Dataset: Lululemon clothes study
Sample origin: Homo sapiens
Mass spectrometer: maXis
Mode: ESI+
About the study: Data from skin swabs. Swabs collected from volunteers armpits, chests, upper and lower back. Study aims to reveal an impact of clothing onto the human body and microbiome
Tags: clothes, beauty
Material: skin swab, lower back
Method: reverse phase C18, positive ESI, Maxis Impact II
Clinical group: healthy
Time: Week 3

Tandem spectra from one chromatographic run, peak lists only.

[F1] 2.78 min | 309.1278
{"mz_array": [81.072,105.070,125.061,154.099,158.998,167.166,183.101,187.095,187.135,195.100,200.999,208.102,215.142,223.083,251.121,265.213,292.181,293.139,293.188,297.090,299.053,309.132], "intensity_array": [11,14,16,15,12,10,11,16,12,28,13,13,11,12,11,11,11,12,11,13,11,100]}

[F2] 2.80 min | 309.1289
{"mz_array": [121.065,135.079,138.096,182.051,199.112,204.122,214.123,225.149,240.057,251.133,255.096,265.149,275.128,275.161,291.181,292.049,292.195,293.156,299.170,307.149,307.191,309.130], "intensity_array": [7,5,5,4,7,7,5,6,4,8,6,5,5,8,5,4,5,6,7,6,4,100]}

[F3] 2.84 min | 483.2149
{"mz_array": [109.101,110.078,137.063,167.081,170.091,184.071,191.106,207.101,219.079,227.035,241.104,242.106,265.155,275.090,286.120,293.200,294.084,352.112,374.158,397.398,433.167,467.305], "intensity_array": [11,11,10,10,11,16,13,11,10,12,100,20,10,12,14,17,10,15,10,14,11,10]}

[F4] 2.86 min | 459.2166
{"mz_array": [123.042,147.074,156.138,177.125,181.051,181.096,189.083,225.205,241.104,242.106,245.081,247.121,248.140,259.090,287.148,350.089,361.130,370.116,374.216,426.211,427.268,443.146], "intensity_array": [3,4,4,4,16,4,4,4,100,20,6,4,4,5,4,4,4,4,4,4,4,4]}

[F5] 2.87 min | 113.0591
{"mz_array": [95.090,113.059], "intensity_array": [17,100]}

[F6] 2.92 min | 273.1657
{"mz_array": [86.095,109.063,141.065,181.040,185.022,194.127,196.130,197.004,197.119,211.144,214.161,219.065,221.150,227.137,236.123,239.123,244.134,255.026,255.123,255.167,271.152,273.169], "intensity_array": [9,7,10,8,7,7,7,7,11,8,9,11,9,8,11,11,8,8,14,15,11,100]}

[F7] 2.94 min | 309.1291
{"mz_array": [95.086,118.092,123.009,123.080,125.096,127.073,145.047,151.076,163.117,175.103,177.056,195.144,200.999,203.147,222.123,269.063,271.024,275.123,276.123,283.082,307.139,309.131], "intensity_array": [11,10,11,9,9,11,9,10,10,9,9,9,10,10,10,10,10,14,10,12,10,100]}

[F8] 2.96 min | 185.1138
{"mz_array": [93.094,121.097,123.113,127.037,141.091,150.030,157.122,160.004,166.099,167.107,167.112,168.135,169.081,173.966,175.077,183.114,185.113], "intensity_array": [11,8,4,8,19,10,9,5,7,7,11,8,11,5,13,6,100]}

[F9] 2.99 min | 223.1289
{"mz_array": [95.086,99.047,126.139,137.098,149.092,159.118,162.073,163.115,164.039,167.070,167.106,187.067,189.135,204.108,205.085,205.115,207.115,207.135,223.130], "intensity_array": [8,12,8,14,11,6,9,10,10,12,8,6,7,7,9,18,4,13,100]}

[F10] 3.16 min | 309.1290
{"mz_array": [97.063,122.103,149.022,149.098,158.145,171.100,173.093,181.043,181.088,237.041,240.091,241.117,265.139,273.150,275.161,285.083,291.192,293.130,293.234,307.152,307.226,309.130], "intensity_array": [10,12,10,10,10,9,10,11,9,10,10,12,9,11,11,10,19,16,11,51,12,100]}

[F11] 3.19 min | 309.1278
{"mz_array": [113.057,114.064,125.063,133.085,137.096,137.145,177.069,177.122,183.103,201.089,215.136,245.150,249.195,263.099,265.090,271.234,290.186,291.099,291.157,291.202,307.151,309.129], "intensity_array": [7,5,6,6,5,5,5,5,5,5,5,5,5,5,5,7,5,8,7,5,31,100]}

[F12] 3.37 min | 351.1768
{"mz_array": [109.029,111.046,113.050,125.087,130.060,169.076,181.076,207.135,218.084,227.179,229.152,239.095,257.113,257.138,258.145,272.130,274.138,275.250,313.200,333.204,334.141,351.181], "intensity_array": [16,15,14,15,14,16,14,14,15,14,16,14,16,15,14,14,18,15,15,23,15,100]}
